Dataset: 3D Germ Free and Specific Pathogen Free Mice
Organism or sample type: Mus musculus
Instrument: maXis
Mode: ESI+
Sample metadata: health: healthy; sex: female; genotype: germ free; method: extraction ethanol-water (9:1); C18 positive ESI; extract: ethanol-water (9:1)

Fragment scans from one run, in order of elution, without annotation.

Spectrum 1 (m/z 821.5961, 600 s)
BEGIN PEAKS
(89.065 0.07)
(125.002 0.06)
(184.073 1.00)
(203.102 0.08)
(320.319 0.06)
(344.374 0.08)
(365.349 0.06)
(366.167 0.06)
(406.196 0.09)
(415.266 0.08)
(486.361 0.06)
(495.391 0.07)
(685.436 0.08)
(801.591 0.06)
(804.536 0.12)
(818.596 0.07)
(819.565 0.07)
(821.597 0.77)
END PEAKS

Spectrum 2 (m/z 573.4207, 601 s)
BEGIN PEAKS
(110.100 0.09)
(174.137 0.11)
(177.089 0.50)
(220.095 0.11)
(237.080 0.09)
(247.103 0.31)
(248.100 0.11)
(248.123 0.27)
(267.156 0.10)
(296.188 0.10)
(331.234 0.18)
(359.226 0.20)
(400.238 0.12)
(406.910 0.10)
(461.299 0.44)
(462.304 0.26)
(512.364 0.14)
(573.420 1.00)
END PEAKS

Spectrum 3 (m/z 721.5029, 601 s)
BEGIN PEAKS
(183.137 0.07)
(184.073 0.24)
(284.011 0.06)
(417.992 0.06)
(439.201 0.09)
(491.357 0.08)
(495.265 0.35)
(497.280 0.09)
(551.329 0.64)
(552.333 0.20)
(607.387 0.55)
(608.384 0.16)
(609.390 0.14)
(663.448 0.43)
(664.447 0.12)
(685.436 1.00)
(688.032 0.06)
(719.505 0.06)
END PEAKS

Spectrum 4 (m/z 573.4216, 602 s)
BEGIN PEAKS
(123.045 0.22)
(137.061 0.16)
(149.094 0.16)
(177.050 0.16)
(177.094 0.26)
(181.040 0.16)
(237.086 0.17)
(237.140 0.16)
(247.102 0.39)
(283.113 0.19)
(332.219 0.25)
(332.243 0.30)
(359.236 0.24)
(458.257 0.16)
(461.291 0.20)
(484.399 0.18)
(571.420 0.24)
(573.421 1.00)
END PEAKS

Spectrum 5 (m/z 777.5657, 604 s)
BEGIN PEAKS
(81.093 0.15)
(87.050 0.15)
(132.105 0.15)
(175.132 0.19)
(179.132 0.16)
(184.074 1.00)
(185.117 0.15)
(202.042 0.14)
(233.174 0.20)
(277.214 0.18)
(551.339 0.16)
(607.252 0.14)
(607.395 0.20)
(663.450 0.40)
(692.461 0.15)
(773.543 0.14)
(774.553 0.27)
(777.573 0.47)
END PEAKS

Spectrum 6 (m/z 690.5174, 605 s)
BEGIN PEAKS
(190.902 0.09)
(228.092 0.05)
(229.090 0.06)
(284.148 0.08)
(455.335 0.05)
(490.857 0.05)
(521.393 0.05)
(580.374 0.07)
(631.402 0.06)
(632.321 0.06)
(632.446 0.13)
(633.477 0.05)
(638.198 0.05)
(685.901 0.07)
(686.435 0.34)
(687.441 1.00)
(688.445 0.36)
(690.518 0.82)
END PEAKS

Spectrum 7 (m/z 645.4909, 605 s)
BEGIN PEAKS
(120.996 0.06)
(134.022 0.07)
(137.014 0.07)
(157.125 0.06)
(173.118 0.07)
(221.109 0.07)
(235.131 0.15)
(235.174 0.05)
(263.121 0.07)
(281.138 0.13)
(282.135 0.05)
(407.026 0.06)
(451.318 0.06)
(534.295 0.06)
(553.272 0.06)
(560.661 0.08)
(587.381 0.08)
(645.488 1.00)
END PEAKS

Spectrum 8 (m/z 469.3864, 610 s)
BEGIN PEAKS
(119.082 0.05)
(133.090 0.07)
(145.071 0.06)
(157.110 0.06)
(189.172 0.07)
(215.107 0.09)
(219.979 0.06)
(233.119 0.07)
(246.227 0.05)
(280.285 0.06)
(287.867 0.05)
(356.936 0.05)
(376.046 0.05)
(431.318 0.05)
(438.789 0.05)
(466.560 0.05)
(467.798 0.05)
(469.386 1.00)
END PEAKS

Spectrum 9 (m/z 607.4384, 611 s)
BEGIN PEAKS
(139.105 0.09)
(177.090 0.11)
(189.127 0.09)
(217.121 0.10)
(263.143 0.14)
(276.159 0.40)
(277.162 0.11)
(304.155 0.17)
(322.165 1.00)
(323.168 0.15)
(388.283 0.21)
(433.260 0.09)
(434.293 0.41)
(435.288 0.22)
(546.424 0.13)
(604.420 0.10)
(605.414 0.12)
(607.437 0.23)
END PEAKS

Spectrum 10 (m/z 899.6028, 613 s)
BEGIN PEAKS
(87.045 0.04)
(124.088 0.04)
(200.122 0.05)
(215.147 0.05)
(219.175 0.33)
(220.184 0.13)
(229.141 0.06)
(242.294 0.05)
(259.176 0.04)
(309.255 0.04)
(390.781 0.04)
(423.308 0.04)
(593.502 0.04)
(763.331 0.04)
(765.479 0.04)
(882.295 0.05)
(897.596 0.05)
(899.602 1.00)
END PEAKS

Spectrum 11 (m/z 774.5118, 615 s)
BEGIN PEAKS
(184.074 0.12)
(185.079 0.05)
(215.147 0.04)
(297.127 0.05)
(333.160 0.06)
(334.167 0.09)
(342.384 0.06)
(351.273 0.05)
(519.335 0.05)
(563.381 0.05)
(602.361 0.05)
(662.384 0.05)
(714.490 0.14)
(715.497 0.05)
(770.515 0.04)
(772.485 0.12)
(772.554 0.11)
(774.509 1.00)
END PEAKS

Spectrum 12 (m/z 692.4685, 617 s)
BEGIN PEAKS
(117.093 0.12)
(178.171 0.13)
(251.089 0.33)
(253.105 0.16)
(279.162 0.12)
(469.058 0.13)
(519.426 0.12)
(576.356 0.36)
(577.340 0.15)
(578.356 0.13)
(631.419 0.24)
(632.449 0.19)
(633.456 0.15)
(688.472 0.13)
(689.471 0.94)
(690.473 0.25)
(690.964 0.15)
(692.469 1.00)
END PEAKS

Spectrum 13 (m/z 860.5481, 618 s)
BEGIN PEAKS
(80.948 0.08)
(108.088 0.10)
(173.157 0.09)
(219.172 0.08)
(302.209 0.08)
(379.186 0.08)
(415.181 0.08)
(447.379 0.08)
(471.245 0.09)
(489.233 0.08)
(527.299 0.14)
(675.346 0.09)
(691.455 0.10)
(731.394 0.08)
(787.463 0.11)
(801.522 0.10)
(856.578 0.09)
(860.551 1.00)
END PEAKS

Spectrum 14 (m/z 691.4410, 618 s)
BEGIN PEAKS
(190.908 0.16)
(234.097 0.10)
(251.093 0.23)
(352.178 0.09)
(464.233 0.13)
(576.343 0.24)
(577.350 0.13)
(580.320 0.14)
(610.457 0.19)
(628.453 0.16)
(629.451 0.09)
(631.416 0.14)
(632.419 0.15)
(632.459 0.12)
(688.475 1.00)
(688.612 0.10)
(689.482 0.59)
(691.448 0.58)
END PEAKS

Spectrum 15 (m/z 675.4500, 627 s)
BEGIN PEAKS
(115.075 0.26)
(118.089 0.27)
(157.122 0.29)
(177.119 0.26)
(186.119 0.27)
(189.096 0.27)
(215.171 0.38)
(285.847 0.27)
(328.770 0.35)
(341.190 0.25)
(343.132 0.25)
(350.197 0.28)
(413.280 0.29)
(612.462 0.29)
(615.649 0.30)
(673.489 0.36)
(673.521 0.59)
(675.451 1.00)
END PEAKS

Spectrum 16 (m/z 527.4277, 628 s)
BEGIN PEAKS
(132.987 0.07)
(133.085 0.07)
(190.900 0.13)
(223.053 0.07)
(331.153 0.08)
(333.117 0.08)
(357.152 0.09)
(359.291 0.07)
(386.182 0.07)
(391.092 0.07)
(436.353 0.07)
(467.243 0.07)
(469.653 0.10)
(478.317 0.07)
(524.613 0.07)
(524.827 0.08)
(525.408 0.07)
(527.429 1.00)
END PEAKS

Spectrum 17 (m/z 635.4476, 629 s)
BEGIN PEAKS
(200.123 0.16)
(226.244 0.18)
(242.069 0.33)
(268.299 0.17)
(310.302 0.16)
(327.233 0.16)
(409.184 0.32)
(462.332 0.16)
(469.196 0.16)
(505.321 0.16)
(521.308 0.78)
(522.309 0.17)
(523.324 0.22)
(525.321 0.26)
(590.988 0.21)
(632.454 0.16)
(633.434 0.84)
(635.450 1.00)
END PEAKS

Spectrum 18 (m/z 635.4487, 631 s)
BEGIN PEAKS
(132.989 0.12)
(135.877 0.14)
(148.981 0.12)
(180.893 0.16)
(226.247 0.13)
(282.338 0.19)
(315.142 0.14)
(372.159 0.12)
(390.326 0.12)
(392.852 0.13)
(482.530 0.22)
(487.350 0.12)
(521.304 0.27)
(523.318 0.43)
(586.377 0.16)
(632.416 0.15)
(633.437 0.94)
(635.443 1.00)
END PEAKS

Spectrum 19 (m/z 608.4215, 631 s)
BEGIN PEAKS
(82.947 0.27)
(145.107 0.31)
(149.063 0.35)
(188.913 0.27)
(191.228 0.22)
(221.044 0.41)
(227.094 0.40)
(333.222 0.24)
(383.169 0.24)
(401.197 0.23)
(493.268 0.39)
(495.293 0.25)
(496.290 0.36)
(547.405 0.34)
(605.411 0.54)
(605.896 0.27)
(606.399 0.66)
(608.414 1.00)
END PEAKS

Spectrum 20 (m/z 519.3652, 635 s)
BEGIN PEAKS
(80.051 0.12)
(151.111 0.10)
(184.977 0.11)
(190.915 0.10)
(207.175 0.10)
(291.127 0.13)
(351.239 0.10)
(352.257 0.10)
(403.170 0.11)
(407.236 0.19)
(408.242 0.19)
(481.288 0.09)
(511.321 0.10)
(516.340 0.10)
(517.329 0.11)
(517.342 0.18)
(517.380 0.15)
(519.362 1.00)
END PEAKS

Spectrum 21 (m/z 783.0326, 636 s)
BEGIN PEAKS
(87.046 1.00)
(88.051 0.15)
(108.088 0.19)
(117.093 0.29)
(184.074 0.21)
(200.121 0.70)
(201.124 0.19)
(229.141 0.40)
(255.153 0.17)
(261.170 0.25)
(287.196 0.18)
(316.208 0.16)
(316.700 0.16)
(319.211 0.26)
(349.253 0.18)
(412.282 0.17)
(779.579 0.20)
(783.040 0.22)
END PEAKS

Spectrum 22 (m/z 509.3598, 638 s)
BEGIN PEAKS
(97.101 0.15)
(133.101 0.15)
(148.937 0.16)
(156.093 0.14)
(158.116 0.14)
(192.117 0.17)
(223.145 0.15)
(231.964 0.19)
(259.170 0.14)
(281.146 0.14)
(299.197 0.16)
(309.811 0.15)
(343.161 0.17)
(371.177 0.14)
(398.235 0.19)
(506.422 0.16)
(507.322 0.19)
(509.361 1.00)
END PEAKS

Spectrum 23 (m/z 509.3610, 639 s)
BEGIN PEAKS
(109.097 0.10)
(113.080 0.12)
(216.927 0.10)
(225.029 0.11)
(255.098 0.11)
(283.176 0.11)
(284.062 0.11)
(296.148 0.11)
(305.818 0.10)
(342.168 0.10)
(343.224 0.10)
(397.233 0.42)
(398.238 0.17)
(408.376 0.12)
(424.828 0.12)
(495.356 0.10)
(506.447 0.14)
(509.356 1.00)
END PEAKS

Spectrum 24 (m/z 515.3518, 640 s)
BEGIN PEAKS
(68.924 0.15)
(80.953 0.12)
(162.913 0.12)
(190.901 0.13)
(221.119 0.13)
(221.148 0.13)
(222.033 0.16)
(233.271 0.15)
(295.256 0.12)
(301.160 0.15)
(309.168 0.14)
(326.209 0.12)
(345.182 0.12)
(354.979 0.12)
(382.811 0.14)
(447.376 0.15)
(513.421 0.23)
(515.358 1.00)
END PEAKS

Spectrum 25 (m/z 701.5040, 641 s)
BEGIN PEAKS
(87.050 0.10)
(129.143 0.10)
(210.897 0.10)
(226.956 0.11)
(241.827 0.12)
(250.151 0.09)
(291.121 0.09)
(293.295 0.09)
(319.213 0.10)
(360.215 0.09)
(376.183 0.10)
(459.331 0.11)
(493.760 0.12)
(535.519 0.09)
(589.379 0.20)
(698.467 0.15)
(698.996 0.09)
(701.507 1.00)
END PEAKS

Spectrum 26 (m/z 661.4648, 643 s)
BEGIN PEAKS
(121.001 0.16)
(134.020 0.13)
(184.062 0.11)
(245.844 0.12)
(253.885 0.13)
(405.225 0.18)
(451.286 0.12)
(467.378 0.13)
(495.279 0.16)
(515.267 0.11)
(556.983 0.12)
(576.895 0.12)
(626.573 0.12)
(652.562 0.13)
(658.515 0.16)
(658.971 0.13)
(659.476 0.14)
(661.463 1.00)
END PEAKS

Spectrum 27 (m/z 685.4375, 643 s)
BEGIN PEAKS
(87.044 0.20)
(115.968 0.15)
(117.091 0.13)
(120.002 0.13)
(186.129 0.24)
(195.107 0.16)
(205.106 0.16)
(236.216 0.13)
(385.226 0.14)
(405.229 0.14)
(477.187 0.13)
(477.326 0.16)
(559.500 0.13)
(619.547 0.14)
(683.427 0.14)
(683.441 0.14)
(683.565 0.16)
(685.432 1.00)
END PEAKS

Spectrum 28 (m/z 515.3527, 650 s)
BEGIN PEAKS
(130.100 0.09)
(150.030 0.10)
(184.893 0.09)
(190.904 0.16)
(208.909 0.10)
(209.082 0.09)
(213.012 0.11)
(256.262 0.15)
(257.265 0.11)
(283.264 0.10)
(336.816 0.11)
(344.229 0.11)
(348.187 0.10)
(404.188 0.11)
(513.412 0.11)
(513.488 0.10)
(513.674 0.18)
(515.351 1.00)
END PEAKS

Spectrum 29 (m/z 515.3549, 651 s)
BEGIN PEAKS
(101.071 0.11)
(131.013 0.13)
(149.019 0.11)
(177.016 0.11)
(193.118 0.10)
(206.257 0.12)
(209.015 0.19)
(218.114 0.12)
(220.144 0.15)
(309.814 0.10)
(315.137 0.13)
(345.196 0.12)
(397.787 0.11)
(404.284 0.11)
(407.289 0.11)
(469.309 0.11)
(513.405 0.12)
(515.350 1.00)
END PEAKS

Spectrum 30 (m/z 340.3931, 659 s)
BEGIN PEAKS
(77.905 0.06)
(85.101 0.13)
(128.983 0.08)
(135.005 0.06)
(148.947 0.09)
(175.035 0.12)
(185.884 0.11)
(186.193 0.09)
(230.091 0.06)
(258.105 0.08)
(258.997 0.14)
(266.190 0.08)
(296.294 0.17)
(323.150 0.07)
(340.393 1.00)
END PEAKS

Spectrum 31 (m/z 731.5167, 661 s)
BEGIN PEAKS
(117.099 0.31)
(157.125 0.38)
(174.949 0.23)
(184.075 0.39)
(184.894 0.24)
(206.138 1.00)
(243.289 0.29)
(249.115 0.23)
(273.209 0.35)
(279.082 0.28)
(287.682 0.24)
(318.663 0.28)
(565.053 0.26)
(665.386 0.25)
(728.510 0.40)
(729.006 0.33)
(729.509 0.53)
(731.524 0.68)
END PEAKS

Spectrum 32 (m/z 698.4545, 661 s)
BEGIN PEAKS
(119.091 0.47)
(185.115 0.54)
(197.078 0.40)
(244.164 0.41)
(253.122 0.40)
(255.166 0.39)
(258.163 0.46)
(265.280 0.39)
(277.206 0.40)
(372.156 0.44)
(392.931 0.46)
(424.849 0.47)
(428.195 0.44)
(513.397 0.43)
(522.422 0.47)
(565.564 0.65)
(571.280 0.49)
(698.450 1.00)
END PEAKS

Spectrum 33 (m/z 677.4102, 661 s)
BEGIN PEAKS
(135.010 0.19)
(145.086 0.18)
(186.123 0.18)
(265.195 0.18)
(334.755 0.19)
(383.804 0.20)
(409.275 0.18)
(451.236 0.23)
(465.335 0.44)
(471.341 0.18)
(551.315 0.18)
(595.550 0.21)
(607.400 0.28)
(646.120 0.18)
(675.472 0.44)
(675.520 0.18)
(675.539 0.22)
(677.419 1.00)
END PEAKS

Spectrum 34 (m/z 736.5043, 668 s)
BEGIN PEAKS
(93.074 0.20)
(206.897 0.17)
(216.171 0.15)
(221.084 0.25)
(234.184 0.17)
(237.080 0.23)
(239.090 0.47)
(257.098 0.26)
(277.933 0.16)
(561.345 0.16)
(569.374 0.24)
(674.477 0.20)
(675.476 0.36)
(677.482 0.21)
(733.488 1.00)
(733.979 0.24)
(734.493 0.84)
(736.503 0.86)
END PEAKS

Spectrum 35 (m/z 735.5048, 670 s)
BEGIN PEAKS
(193.090 0.10)
(194.090 0.10)
(219.064 0.08)
(221.085 0.08)
(236.106 0.06)
(239.093 0.35)
(239.121 0.11)
(255.100 0.07)
(561.330 0.06)
(563.356 0.07)
(622.000 0.07)
(623.385 0.11)
(673.470 0.08)
(674.477 0.07)
(731.528 0.15)
(732.530 0.12)
(733.488 0.27)
(735.505 1.00)
END PEAKS

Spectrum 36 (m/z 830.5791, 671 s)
BEGIN PEAKS
(87.043 0.11)
(184.076 0.14)
(196.061 0.10)
(203.124 0.19)
(293.089 0.10)
(297.130 0.11)
(301.945 0.10)
(309.270 0.09)
(334.167 0.15)
(354.007 0.09)
(475.280 0.10)
(515.309 0.10)
(760.530 0.12)
(770.552 0.10)
(827.028 0.10)
(827.568 0.10)
(828.564 0.25)
(830.576 1.00)
END PEAKS

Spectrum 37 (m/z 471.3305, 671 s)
BEGIN PEAKS
(138.909 0.12)
(140.071 0.11)
(154.968 0.13)
(186.889 0.07)
(207.179 0.10)
(219.102 0.14)
(253.009 0.08)
(257.082 0.15)
(275.065 0.08)
(284.803 0.14)
(327.187 0.10)
(343.218 0.08)
(347.188 0.08)
(425.284 0.09)
(432.224 0.09)
(469.384 0.15)
(469.439 0.15)
(471.328 1.00)
END PEAKS

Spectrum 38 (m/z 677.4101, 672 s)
BEGIN PEAKS
(82.061 0.18)
(115.082 0.19)
(176.139 0.20)
(215.109 0.18)
(226.952 0.18)
(235.166 0.20)
(252.992 0.19)
(287.156 0.20)
(359.197 0.20)
(375.102 0.18)
(465.322 0.18)
(585.487 0.22)
(604.411 0.19)
(643.439 0.20)
(663.450 0.19)
(674.499 0.21)
(675.430 0.19)
(677.409 1.00)
END PEAKS

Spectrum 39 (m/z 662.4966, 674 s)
BEGIN PEAKS
(80.952 0.06)
(162.911 0.06)
(234.155 0.07)
(241.210 0.07)
(255.064 0.07)
(296.912 0.07)
(302.134 0.07)
(308.181 0.07)
(309.280 0.06)
(316.794 0.06)
(337.159 0.10)
(420.312 0.12)
(421.315 0.10)
(477.319 0.07)
(550.368 0.16)
(551.373 0.08)
(660.529 0.06)
(662.497 1.00)
END PEAKS

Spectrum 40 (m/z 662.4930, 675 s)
BEGIN PEAKS
(98.917 0.10)
(177.066 0.11)
(190.904 0.10)
(228.948 0.10)
(268.073 0.13)
(296.202 0.09)
(308.186 0.11)
(371.805 0.11)
(420.305 0.16)
(421.301 0.10)
(478.307 0.13)
(483.062 0.10)
(550.432 0.12)
(551.369 0.13)
(552.379 0.11)
(607.385 0.11)
(659.496 0.10)
(662.495 1.00)
END PEAKS

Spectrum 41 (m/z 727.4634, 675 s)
BEGIN PEAKS
(162.051 0.17)
(200.128 0.22)
(233.176 0.27)
(257.106 0.18)
(294.137 0.29)
(312.143 0.19)
(365.785 0.20)
(434.891 0.17)
(551.374 0.18)
(560.901 0.20)
(576.124 0.17)
(589.463 0.18)
(671.479 0.19)
(685.429 1.00)
(686.442 0.49)
(724.502 0.23)
(724.967 0.19)
(725.472 0.18)
END PEAKS

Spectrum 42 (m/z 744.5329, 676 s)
BEGIN PEAKS
(46.904 0.13)
(99.081 0.11)
(176.136 0.11)
(184.074 0.11)
(198.083 0.10)
(200.128 0.10)
(207.133 0.16)
(275.123 0.11)
(393.292 0.10)
(533.333 0.13)
(561.823 0.10)
(568.354 0.10)
(590.353 0.13)
(632.421 0.13)
(633.437 0.11)
(641.451 0.10)
(742.506 0.18)
(744.534 1.00)
END PEAKS

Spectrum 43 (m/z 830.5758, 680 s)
BEGIN PEAKS
(194.126 0.03)
(197.081 0.04)
(217.035 0.03)
(242.153 0.04)
(306.168 0.03)
(334.167 0.08)
(335.167 0.03)
(407.231 0.03)
(532.314 0.03)
(656.396 0.03)
(718.441 0.06)
(768.550 0.04)
(770.548 0.08)
(771.578 0.06)
(774.564 0.04)
(788.014 0.03)
(828.558 0.10)
(830.578 1.00)
END PEAKS

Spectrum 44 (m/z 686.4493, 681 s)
BEGIN PEAKS
(87.047 0.53)
(190.902 1.00)
(203.121 0.54)
(217.050 0.57)
(226.956 0.59)
(280.928 0.50)
(286.840 0.51)
(337.182 0.50)
(357.084 0.60)
(371.160 0.57)
(452.280 0.63)
(463.175 0.50)
(468.939 0.51)
(561.954 0.51)
(563.463 0.51)
(655.497 0.66)
(683.434 0.59)
(683.957 0.53)
END PEAKS

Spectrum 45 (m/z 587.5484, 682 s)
BEGIN PEAKS
(177.090 0.08)
(203.044 0.08)
(203.064 0.08)
(205.007 0.09)
(214.032 0.08)
(233.070 0.08)
(244.985 0.08)
(284.823 0.08)
(285.148 0.09)
(285.814 0.08)
(329.207 0.09)
(331.248 0.10)
(336.992 0.08)
(493.377 0.08)
(543.350 0.09)
(573.596 0.09)
(585.434 0.12)
(587.545 1.00)
END PEAKS

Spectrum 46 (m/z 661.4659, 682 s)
BEGIN PEAKS
(107.966 0.12)
(124.053 0.14)
(195.141 0.11)
(225.223 0.12)
(255.970 0.10)
(274.120 0.10)
(293.187 0.11)
(377.196 0.13)
(378.000 0.11)
(437.209 0.11)
(496.268 0.12)
(507.336 0.12)
(525.297 0.11)
(533.346 0.12)
(550.188 0.12)
(601.419 0.11)
(625.275 0.11)
(661.467 1.00)
END PEAKS

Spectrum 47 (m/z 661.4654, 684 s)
BEGIN PEAKS
(89.061 0.15)
(133.085 0.12)
(165.062 0.12)
(185.137 0.17)
(203.129 0.17)
(208.135 0.13)
(278.926 0.15)
(282.927 0.12)
(297.204 0.28)
(430.761 0.13)
(478.319 0.16)
(481.304 0.12)
(489.326 0.14)
(549.339 0.18)
(602.448 0.17)
(658.499 0.19)
(658.589 0.12)
(661.465 1.00)
END PEAKS

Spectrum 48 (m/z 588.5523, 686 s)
BEGIN PEAKS
(157.120 0.20)
(181.161 0.19)
(183.141 0.21)
(200.120 0.24)
(201.159 0.18)
(216.926 0.36)
(218.917 0.23)
(287.159 0.21)
(320.860 0.19)
(339.148 0.21)
(353.146 0.19)
(354.968 0.21)
(371.163 0.19)
(386.996 0.19)
(421.210 0.19)
(421.242 0.19)
(531.351 0.20)
(588.556 1.00)
END PEAKS

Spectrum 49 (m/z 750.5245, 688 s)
BEGIN PEAKS
(87.047 0.17)
(216.920 0.17)
(226.951 0.24)
(251.094 0.39)
(253.101 0.18)
(283.268 0.20)
(464.939 0.16)
(568.982 0.16)
(608.915 0.16)
(636.397 0.17)
(689.487 0.19)
(690.509 0.18)
(746.540 0.33)
(747.504 0.64)
(748.523 1.00)
(748.589 0.31)
(748.662 0.20)
(750.522 0.25)
END PEAKS

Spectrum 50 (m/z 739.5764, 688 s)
BEGIN PEAKS
(186.163 0.15)
(204.801 0.15)
(233.198 0.16)
(244.130 0.15)
(244.161 0.17)
(262.103 0.17)
(262.149 0.22)
(269.100 0.19)
(288.120 0.20)
(289.126 0.28)
(306.131 0.46)
(308.149 1.00)
(316.208 0.21)
(534.907 0.15)
(630.392 0.24)
(684.513 0.21)
(684.951 0.16)
(736.472 0.15)
END PEAKS

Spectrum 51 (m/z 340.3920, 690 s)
BEGIN PEAKS
(137.015 0.13)
(171.115 0.15)
(202.094 0.08)
(231.174 0.08)
(295.181 0.09)
(296.299 0.09)
(337.043 0.06)
(340.393 1.00)
END PEAKS

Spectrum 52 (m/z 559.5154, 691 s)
BEGIN PEAKS
(77.940 0.15)
(126.997 0.15)
(143.931 0.15)
(144.995 0.15)
(167.040 0.19)
(216.947 0.16)
(218.916 0.16)
(268.263 0.18)
(391.014 0.13)
(416.223 0.16)
(441.329 0.17)
(449.289 0.63)
(450.340 0.13)
(503.282 0.13)
(515.324 0.22)
(516.779 0.13)
(551.888 0.14)
(559.516 1.00)
END PEAKS

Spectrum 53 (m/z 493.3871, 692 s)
BEGIN PEAKS
(143.112 0.12)
(164.004 0.11)
(205.129 0.10)
(223.131 0.16)
(242.846 0.13)
(259.100 0.11)
(269.139 0.18)
(270.142 0.12)
(357.106 0.12)
(357.136 0.13)
(371.167 0.18)
(381.260 0.77)
(382.267 0.38)
(382.971 0.11)
(383.270 0.18)
(389.173 0.10)
(426.810 0.11)
(493.390 1.00)
END PEAKS

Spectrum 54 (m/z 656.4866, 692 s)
BEGIN PEAKS
(133.087 0.19)
(191.028 0.18)
(225.079 0.20)
(264.125 0.19)
(320.131 0.19)
(321.145 0.18)
(321.199 0.20)
(341.212 0.18)
(345.164 0.19)
(352.905 0.21)
(410.879 0.19)
(432.243 0.24)
(441.342 0.20)
(477.320 0.30)
(544.365 0.51)
(546.375 0.24)
(654.398 0.30)
(656.485 1.00)
END PEAKS

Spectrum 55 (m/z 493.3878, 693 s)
BEGIN PEAKS
(98.919 0.07)
(107.970 0.07)
(135.121 0.07)
(156.951 0.09)
(198.994 0.08)
(219.111 0.08)
(235.209 0.06)
(269.135 0.62)
(295.161 0.08)
(319.796 0.07)
(327.222 0.07)
(381.262 1.00)
(382.266 0.15)
(382.322 0.08)
(383.262 0.09)
(421.418 0.07)
(491.302 0.13)
(493.385 0.95)
END PEAKS

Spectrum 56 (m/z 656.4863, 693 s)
BEGIN PEAKS
(179.075 0.08)
(185.955 0.06)
(192.136 0.09)
(213.155 0.06)
(216.923 0.07)
(227.035 0.10)
(264.121 0.12)
(264.840 0.06)
(267.089 0.06)
(414.236 0.06)
(432.243 0.08)
(434.251 0.15)
(544.359 0.23)
(545.366 0.09)
(546.378 0.35)
(547.379 0.13)
(588.534 0.06)
(656.489 1.00)
END PEAKS

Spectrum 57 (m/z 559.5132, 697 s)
BEGIN PEAKS
(139.072 0.13)
(158.958 0.12)
(158.999 0.12)
(159.119 0.21)
(169.056 0.15)
(216.924 0.19)
(218.016 0.12)
(319.866 0.12)
(322.284 0.12)
(339.180 0.12)
(357.190 0.12)
(457.270 0.12)
(491.318 0.12)
(493.379 0.14)
(515.320 0.19)
(557.432 0.22)
(557.481 0.15)
(559.514 1.00)
END PEAKS

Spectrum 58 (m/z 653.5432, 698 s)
BEGIN PEAKS
(135.122 0.13)
(190.123 0.15)
(192.139 0.26)
(225.074 0.17)
(227.219 0.13)
(234.894 0.15)
(236.128 0.18)
(263.120 0.15)
(264.122 1.00)
(265.126 0.23)
(282.174 0.13)
(283.142 0.16)
(283.261 0.12)
(371.158 0.12)
(521.583 0.18)
(544.356 0.26)
(546.384 0.16)
(553.328 0.12)
END PEAKS

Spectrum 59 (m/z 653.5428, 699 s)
BEGIN PEAKS
(80.948 0.19)
(165.982 0.12)
(190.123 0.14)
(192.137 0.31)
(259.771 0.11)
(264.124 1.00)
(264.160 0.15)
(265.130 0.11)
(266.132 0.14)
(281.187 0.13)
(282.133 0.23)
(282.318 0.14)
(286.987 0.11)
(294.255 0.12)
(371.163 0.13)
(544.359 0.14)
(546.368 0.15)
(598.953 0.11)
END PEAKS

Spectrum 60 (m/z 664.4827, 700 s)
BEGIN PEAKS
(148.983 0.17)
(158.966 0.17)
(227.092 0.16)
(271.132 0.18)
(322.970 0.14)
(323.943 0.14)
(336.174 0.15)
(353.194 0.13)
(383.004 0.15)
(526.978 0.16)
(548.145 0.15)
(574.356 0.16)
(582.997 0.18)
(601.436 0.14)
(647.634 0.15)
(660.521 0.20)
(661.464 1.00)
(662.468 0.63)
END PEAKS

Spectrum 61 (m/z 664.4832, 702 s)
BEGIN PEAKS
(207.058 0.35)
(216.912 0.27)
(225.076 1.00)
(226.086 0.48)
(226.956 0.54)
(227.088 0.63)
(228.126 0.29)
(243.085 0.32)
(272.122 0.28)
(287.183 0.29)
(295.259 0.28)
(379.279 0.31)
(495.268 0.33)
(549.336 0.47)
(552.367 0.39)
(661.458 0.91)
(662.472 0.65)
(664.488 0.65)
END PEAKS

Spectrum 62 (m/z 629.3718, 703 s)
BEGIN PEAKS
(135.003 0.21)
(178.102 0.14)
(203.132 0.12)
(206.138 0.12)
(216.921 0.13)
(260.946 0.11)
(269.110 0.12)
(284.095 0.11)
(304.988 0.12)
(314.042 0.11)
(369.055 0.13)
(503.343 0.12)
(516.292 0.12)
(565.303 0.12)
(583.550 0.14)
(585.535 0.18)
(627.527 0.14)
(629.371 1.00)
END PEAKS

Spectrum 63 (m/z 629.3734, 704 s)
BEGIN PEAKS
(87.048 0.16)
(87.980 0.12)
(90.970 0.12)
(115.073 0.13)
(172.977 0.14)
(226.949 0.16)
(255.058 0.12)
(261.032 0.12)
(305.999 0.14)
(322.261 0.12)
(341.308 0.19)
(359.288 0.17)
(427.232 0.13)
(483.526 0.13)
(611.415 0.13)
(626.344 0.15)
(627.452 0.20)
(629.372 1.00)
END PEAKS

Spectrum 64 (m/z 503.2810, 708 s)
BEGIN PEAKS
(107.082 0.13)
(160.001 0.13)
(178.214 0.13)
(183.087 0.13)
(185.900 0.16)
(242.852 0.13)
(299.129 0.17)
(328.233 0.13)
(359.205 0.13)
(399.223 0.15)
(400.306 0.15)
(412.714 0.16)
(457.282 0.20)
(459.277 0.11)
(501.339 0.14)
(501.389 0.36)
(501.512 0.12)
(503.284 1.00)
END PEAKS

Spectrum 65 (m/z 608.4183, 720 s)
BEGIN PEAKS
(82.947 0.06)
(87.046 0.07)
(118.093 0.07)
(137.133 0.07)
(203.067 0.06)
(321.130 0.07)
(342.197 0.07)
(365.003 0.06)
(373.114 0.07)
(455.298 0.07)
(475.291 0.12)
(565.454 0.07)
(567.465 0.06)
(604.254 0.07)
(604.874 0.08)
(605.366 0.06)
(605.439 0.08)
(608.419 1.00)
END PEAKS

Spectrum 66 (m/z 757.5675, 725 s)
BEGIN PEAKS
(115.077 0.12)
(117.097 0.14)
(145.088 0.13)
(146.984 0.17)
(157.125 0.13)
(200.117 0.14)
(222.175 0.12)
(229.147 0.13)
(319.212 0.14)
(337.309 0.13)
(351.034 0.14)
(368.368 0.14)
(415.850 0.12)
(441.215 0.12)
(573.475 0.18)
(754.093 0.16)
(755.617 0.19)
(757.575 1.00)
END PEAKS

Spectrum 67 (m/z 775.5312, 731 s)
BEGIN PEAKS
(94.877 0.45)
(117.093 0.51)
(184.072 0.64)
(229.145 0.47)
(255.058 0.45)
(265.075 0.44)
(276.872 0.43)
(283.082 0.48)
(313.190 0.42)
(320.963 0.42)
(345.729 0.41)
(395.180 0.47)
(436.274 0.43)
(441.320 0.42)
(486.990 0.42)
(590.534 0.47)
(772.605 0.63)
(775.530 1.00)
END PEAKS

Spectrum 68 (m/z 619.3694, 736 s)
BEGIN PEAKS
(82.946 0.16)
(176.068 0.15)
(181.126 0.14)
(274.923 0.13)
(304.273 0.18)
(305.204 0.14)
(357.151 0.17)
(379.408 0.13)
(385.976 0.18)
(396.201 0.13)
(409.233 0.18)
(442.997 0.13)
(491.282 0.16)
(561.167 0.14)
(574.377 0.13)
(616.518 0.13)
(616.583 0.19)
(619.365 1.00)
END PEAKS

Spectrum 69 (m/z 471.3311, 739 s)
BEGIN PEAKS
(80.948 0.22)
(182.972 0.14)
(202.864 0.13)
(203.065 0.16)
(218.949 0.13)
(219.093 0.14)
(221.229 0.16)
(224.088 0.15)
(226.954 0.15)
(233.891 0.19)
(244.146 0.15)
(246.809 0.19)
(252.870 0.14)
(268.042 0.13)
(307.117 0.14)
(369.278 0.15)
(469.320 0.15)
(471.330 1.00)
END PEAKS

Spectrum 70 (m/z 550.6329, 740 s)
BEGIN PEAKS
(123.119 0.11)
(133.098 0.13)
(161.000 0.12)
(173.078 0.14)
(210.068 0.14)
(227.021 0.12)
(231.055 0.15)
(282.294 0.16)
(313.186 0.14)
(322.999 0.13)
(339.118 0.11)
(351.224 0.12)
(371.177 0.12)
(379.240 0.12)
(475.287 0.16)
(485.315 0.12)
(549.073 0.11)
(550.632 1.00)
END PEAKS

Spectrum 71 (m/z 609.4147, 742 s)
BEGIN PEAKS
(81.052 0.14)
(132.989 0.15)
(161.019 0.15)
(251.134 0.16)
(270.982 0.15)
(282.273 0.15)
(291.060 0.12)
(310.307 0.23)
(311.306 0.15)
(325.321 0.12)
(337.967 0.12)
(354.328 0.12)
(419.979 0.13)
(529.213 0.12)
(560.442 0.12)
(565.432 0.18)
(571.042 0.18)
(609.416 1.00)
END PEAKS

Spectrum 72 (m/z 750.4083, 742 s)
BEGIN PEAKS
(96.926 0.18)
(200.132 0.18)
(218.919 0.20)
(261.187 0.20)
(268.211 0.17)
(315.245 0.17)
(326.877 0.18)
(431.162 0.18)
(494.278 0.20)
(670.056 0.16)
(709.380 1.00)
(710.384 0.73)
(711.379 0.89)
(712.379 0.30)
(712.446 0.19)
(727.397 0.17)
(747.484 0.55)
(747.565 0.22)
END PEAKS

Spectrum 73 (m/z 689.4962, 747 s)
BEGIN PEAKS
(90.977 0.11)
(135.984 0.11)
(177.117 0.10)
(200.123 0.10)
(242.280 0.10)
(283.262 0.16)
(320.102 0.11)
(327.219 0.10)
(465.255 0.11)
(577.373 0.54)
(577.421 0.10)
(578.375 0.18)
(641.545 0.10)
(656.988 0.10)
(686.433 0.11)
(687.140 0.11)
(687.439 0.11)
(689.498 1.00)
END PEAKS

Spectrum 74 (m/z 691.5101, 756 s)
BEGIN PEAKS
(158.967 0.12)
(184.000 0.07)
(207.150 0.07)
(218.920 0.08)
(226.950 0.11)
(279.049 0.08)
(311.290 0.07)
(357.410 0.07)
(374.037 0.07)
(416.958 0.07)
(551.322 0.07)
(568.992 0.07)
(577.374 0.21)
(579.386 0.08)
(580.400 0.09)
(649.446 0.08)
(689.500 0.79)
(691.510 1.00)
END PEAKS
